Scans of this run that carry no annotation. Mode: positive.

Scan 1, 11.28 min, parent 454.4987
162.0483 112
170.9065 159
176.0643 203
190.1076 102
198.2174 205
202.2143 132
203.2190 96
203.8685 109
213.2321 114
216.9184 173
218.9212 155
226.2552 305
227.2587 107
230.2457 118
243.0831 105
254.2845 348
255.2888 116
259.2776 143
268.3109 130
282.3114 228
283.3173 196
284.2986 105
288.2032 102
296.1335 152
307.1289 109
312.3275 180
324.3664 150
355.1984 98
408.3664 98
430.4578 123
436.4870 221
437.0237 112
437.4975 114
452.3022 109
452.4844 244
454.5028 999

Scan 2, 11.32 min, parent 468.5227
85.1030 42
86.1035 61
87.9766 44
106.0627 42
143.8828 61
147.0161 39
154.0816 44
163.0038 35
184.9845 41
209.0556 47
214.2553 41
215.2632 54
226.2554 52
242.2861 101
243.2916 40
245.1207 42
253.1022 44
258.2801 42
266.0107 55
285.3052 43
286.3302 54
290.1302 48
317.2654 49
363.2878 41
365.0935 41
389.3401 37
405.0755 49
426.7996 40
428.4479 34
450.5062 62
456.0220 47
466.0608 53
466.3268 35
466.3784 47
466.4836 63
466.5378 999

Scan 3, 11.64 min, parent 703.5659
86.0969 141
87.0401 124
95.0811 128
118.8714 132
118.9668 118
162.0489 114
184.0716 999
185.0767 103
186.0814 124
195.0235 97
205.1140 109
216.9115 95
218.9127 120
226.9438 105
233.0210 88
255.9754 101
256.1313 107
258.1394 156
259.1624 95
260.1603 196
303.7519 92
335.0589 97
351.2590 114
362.9233 103
363.2452 132
402.9446 90
429.1298 86
476.1030 101
509.4398 122
523.5941 93
547.0302 92
605.5269 92
610.3082 114
632.4944 103
633.4973 185
701.5440 112

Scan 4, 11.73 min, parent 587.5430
90.9748 125
133.0827 119
135.1130 127
190.0122 121
200.9476 98
228.9306 100
234.8088 90
264.2564 111
278.2479 160
290.9704 133
291.7881 92
294.9204 129
298.8937 92
314.2027 96
324.2106 205
327.2457 94
357.9608 92
362.1764 144
362.2157 98
373.1588 94
410.7594 96
411.3801 98
418.2487 156
474.2227 94
474.3083 353
474.3613 98
475.2622 119
475.3102 298
490.4803 92
530.3728 320
530.4670 107
531.3730 148
545.3627 129
560.5352 90
585.5223 92
587.5473 999

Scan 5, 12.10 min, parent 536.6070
88.1119 130
176.0685 163
184.8853 126
194.0233 106
195.1185 100
196.0860 152
231.0172 106
252.2749 102
254.2813 180
255.0058 113
265.2694 130
275.8266 128
281.2946 100
282.2848 113
283.1642 169
283.3172 102
296.1582 145
296.3224 109
346.0056 126
346.9861 119
350.1370 113
399.1680 117
400.9492 104
437.2816 119
438.4338 128
460.1017 106
466.2279 102
477.2155 102
492.5497 143
499.0726 109
518.5724 159
520.5759 102
521.5825 106
522.4662 104
534.2336 111
536.6041 999

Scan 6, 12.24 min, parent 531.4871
82.9434 117
119.0069 119
124.0867 125
128.9519 119
158.9652 141
162.0540 127
162.9931 83
167.0096 95
175.0708 117
177.1125 127
180.1385 125
181.0950 93
187.0796 85
195.0003 101
222.9804 125
226.9526 89
226.9757 103
229.1191 105
247.7567 127
260.1610 113
274.1701 103
274.2031 119
280.0037 99
295.1483 131
302.9687 99
304.0249 101
340.2084 85
417.1733 107
450.3540 99
488.9140 87
499.1155 91
503.2453 97
528.5548 93
529.3839 113
529.5927 99
531.4878 999

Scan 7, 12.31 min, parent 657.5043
109.0657 108
128.9492 134
135.0005 101
140.9709 99
149.0976 127
150.9310 134
162.0549 95
163.1423 119
172.9881 97
175.0965 155
177.0934 121
177.1278 97
177.9993 125
190.0159 130
191.0174 125
200.9571 134
213.1408 97
226.9498 123
233.0163 136
254.9411 108
294.1271 112
311.2725 121
317.2083 158
332.2975 160
342.3004 170
351.2473 132
386.8936 99
391.0100 97
402.8472 108
429.1487 110
468.4164 106
524.8987 101
622.5017 108
654.6785 121
655.3552 145
657.5001 999

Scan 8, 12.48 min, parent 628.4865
90.9790 85
104.0066 70
109.0985 103
148.9378 113
158.9676 107
162.0502 67
177.1705 112
203.1020 79
204.9761 65
208.1731 86
210.0473 77
234.0496 65
245.2233 112
247.2372 73
283.2660 79
319.2213 92
361.3940 100
368.3655 89
371.2401 65
381.9874 80
422.8600 68
426.7522 71
451.3707 89
503.0173 80
508.4667 77
508.5889 89
522.6099 74
544.5545 74
559.9700 83
560.4995 999
561.5002 329
562.4922 130
602.5102 67
625.5521 71
625.6216 88
626.6562 100

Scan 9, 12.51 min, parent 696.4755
123.1167 64
163.0974 55
176.0588 51
213.0954 59
274.1783 71
279.2098 52
310.3174 49
317.8811 61
325.1953 65
340.2933 65
358.9617 57
375.0773 58
386.2037 55
392.6646 57
395.3003 49
416.2894 68
419.2635 55
437.2102 58
458.2310 66
464.1435 52
510.4962 54
530.6829 62
554.1772 62
560.5027 999
561.5059 481
561.6427 73
562.5034 368
563.4991 65
603.5223 50
629.0388 95
647.3932 58
693.0386 55
693.4469 70
694.4589 57
694.6280 84
694.6933 64

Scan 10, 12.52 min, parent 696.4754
80.9462 36
120.9646 45
147.0664 35
160.0325 34
187.0880 37
188.9716 32
189.0317 30
226.9522 37
229.8844 32
253.0763 32
261.1692 34
283.2835 33
300.2867 36
306.2025 47
310.2753 49
326.7817 32
383.3339 46
388.9392 42
410.4574 44
424.4405 42
432.7162 34
499.0942 40
504.4509 44
517.3865 32
523.4950 37
554.4533 33
560.3385 32
560.5038 999
561.5051 449
562.5049 104
562.6371 37
573.5151 34
599.5051 41
625.4095 40
639.4952 31
694.6255 42

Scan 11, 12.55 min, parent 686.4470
82.9468 77
131.0343 80
134.0529 72
134.0920 80
175.0571 79
177.0484 74
228.2375 88
253.7744 74
260.1617 71
260.1857 85
265.2701 79
286.9070 80
300.3059 87
313.0391 95
317.2029 122
336.3603 71
382.1225 71
397.2135 84
416.3238 71
449.4544 84
457.1188 75
483.4335 72
497.0155 72
507.7263 69
511.4161 95
523.4515 72
555.1342 75
558.1169 67
560.5001 999
560.6133 80
561.5060 539
562.4999 67
649.5312 72
682.6761 92
684.5211 77
686.4440 79

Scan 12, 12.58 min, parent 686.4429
83.0807 128
87.0369 116
124.0884 128
152.0956 152
153.1171 123
191.8204 125
204.9784 114
205.1065 134
216.1316 103
216.9331 150
226.9509 215
233.9122 112
235.8376 96
244.1861 99
260.1649 262
261.1581 107
266.2519 99
268.2960 125
288.1945 123
290.1721 134
326.2770 134
370.3473 94
410.7210 94
514.4940 107
542.4908 96
549.4684 125
559.2020 114
560.5020 999
560.6037 103
561.5017 381
562.5101 184
600.6023 92
621.0788 99
683.6136 146
684.5417 114
684.5833 128

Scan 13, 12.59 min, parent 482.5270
116.1054 83
149.1362 122
176.0603 116
187.0569 70
206.2523 67
212.2302 75
213.2392 81
225.2440 70
226.2565 133
227.2023 70
227.2636 97
228.9285 78
230.2524 106
240.2691 67
253.0494 69
254.2859 185
255.2852 66
256.2646 81
256.2946 77
257.3076 78
267.0209 89
268.2925 83
274.9792 86
282.3230 77
283.2683 69
286.3211 111
324.3514 77
331.7356 69
336.0872 80
434.8290 97
441.2944 105
464.5088 200
464.5463 119
465.5377 84
480.5458 416
482.5261 999

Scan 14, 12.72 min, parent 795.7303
148.0266 73
176.0605 67
184.0703 68
205.0808 66
257.0687 64
258.1503 99
260.1621 312
261.0713 59
261.1747 130
275.0552 68
279.2414 67
285.0042 67
286.1789 355
287.1833 72
288.1954 999
289.1995 379
290.9581 61
297.2134 68
355.0798 69
359.3252 62
385.7915 64
399.2482 66
422.8057 71
447.2906 61
461.0071 64
491.9539 92
493.3835 67
508.5314 67
525.0305 59
560.5056 69
564.4413 85
640.4789 62
650.8842 64
678.5425 78
697.6024 64
779.6703 73

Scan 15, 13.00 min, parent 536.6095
82.0621 107
119.0587 116
139.0142 97
158.9850 99
162.0424 97
174.0540 107
176.0627 174
177.9491 118
182.8940 109
184.2056 135
196.1341 110
217.1091 110
226.9483 105
239.0573 125
248.1474 114
252.2696 172
255.2885 140
256.2642 131
264.2674 999
264.3138 114
265.2770 206
268.2947 110
269.3003 112
282.2791 498
283.2834 157
299.3142 101
335.1595 97
350.3318 94
365.2395 95
452.9384 97
454.5051 114
494.5301 137
506.2543 94
521.5846 95
534.5534 217
536.6113 490

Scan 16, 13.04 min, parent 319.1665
104.9984 68
108.0615 119
110.0356 125
128.1022 99
133.0792 90
147.0854 84
149.0714 55
166.0962 101
172.0591 109
174.0780 72
174.1304 74
176.0612 78
177.0596 123
193.8085 115
212.1038 164
213.1122 162
214.1148 88
235.1063 88
237.1141 164
238.1102 193
239.1130 92
240.1254 95
249.1101 123
261.1076 84
263.1158 68
266.1750 167
270.3064 92
276.1122 68
278.1400 150
288.1247 86
292.1506 88
297.1700 68
302.1319 101
303.1382 101
317.2304 86
319.1663 999

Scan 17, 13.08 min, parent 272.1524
93.0671 125
104.0715 138
105.0676 122
113.0588 138
116.0630 148
124.0844 138
127.8728 134
130.0677 148
132.0446 185
140.0497 134
142.0638 141
146.0593 168
147.0661 143
148.0866 572
150.0656 122
151.0803 129
159.0679 217
159.0880 125
160.0799 127
168.0798 148
172.0837 127
175.0615 999
177.0833 118
183.0690 127
185.0841 161
186.0539 344
188.0716 210
197.0709 122
199.1020 185
200.1031 148
230.1392 704
232.1680 125
244.0812 161
244.1340 136
256.2638 141
270.1854 120

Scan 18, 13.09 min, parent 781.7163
87.0482 90
115.0821 103
122.0731 103
124.0864 249
146.9793 93
174.0123 82
216.9191 97
270.1429 84
272.1649 158
273.1680 97
274.1796 999
274.2390 108
275.1830 234
276.1594 442
277.1583 175
284.1801 117
286.1829 440
288.1970 473
289.1999 166
312.0395 93
314.2650 110
375.0147 84
402.1263 100
474.0229 82
497.3036 108
562.3764 96
576.3926 82
607.3824 85
643.5259 243
644.5242 154
663.4728 84
683.6338 82
684.6216 91
724.5289 90
737.4868 84
779.5556 172

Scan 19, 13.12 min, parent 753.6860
96.8814 74
112.0654 74
163.0335 78
166.0961 103
167.0068 71
184.0736 112
185.1512 81
196.0007 86
198.9730 72
213.1326 68
233.0320 78
243.2867 67
244.1774 74
245.1693 69
246.1487 378
247.1497 77
248.1132 68
258.1460 109
259.1421 72
260.1653 999
261.1681 170
262.1685 78
263.2317 68
274.1797 69
298.0201 77
325.3450 69
337.2629 67
341.2979 69
361.3034 67
372.1216 91
484.2392 69
492.5596 102
496.2635 84
509.5404 81
511.1148 102
712.5450 75

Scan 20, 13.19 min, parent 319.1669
107.0474 114
126.8321 98
134.0995 121
138.1021 89
147.9790 114
149.1007 107
162.0758 117
169.0815 99
173.0961 101
175.0668 107
196.0874 92
197.0824 98
199.0940 90
211.1151 94
212.1053 125
213.1164 271
214.1063 90
214.1412 90
215.1285 92
223.0519 89
231.1488 89
236.1055 152
237.1112 134
238.1055 177
244.0879 98
244.8587 107
250.1186 96
251.1221 105
260.2574 132
261.1115 188
265.1418 94
278.1405 152
279.1863 110
301.1207 92
303.1195 105
319.1683 999

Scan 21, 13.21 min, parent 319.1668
53.9588 58
105.0636 75
134.0165 68
172.0862 66
190.1317 69
199.1050 72
199.1303 55
202.0959 62
202.1600 52
206.1648 57
212.1010 95
213.1126 376
214.1103 77
216.0915 65
217.1214 52
218.0978 69
223.0962 70
223.1259 59
235.0912 62
236.1075 312
237.1134 91
238.1101 114
246.0887 70
251.1210 61
261.1148 128
261.1767 53
263.1256 111
264.1423 56
271.7006 55
278.1371 90
291.1458 59
301.1239 53
303.1414 72
306.1603 58
317.2395 56
319.1667 999

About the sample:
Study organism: Homo sapiens
Instrument: maXis
Preparation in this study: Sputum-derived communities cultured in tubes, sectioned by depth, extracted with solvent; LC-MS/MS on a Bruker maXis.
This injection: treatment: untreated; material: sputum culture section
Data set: 3D WinCF Tubes
Tags: cystic fibrosis
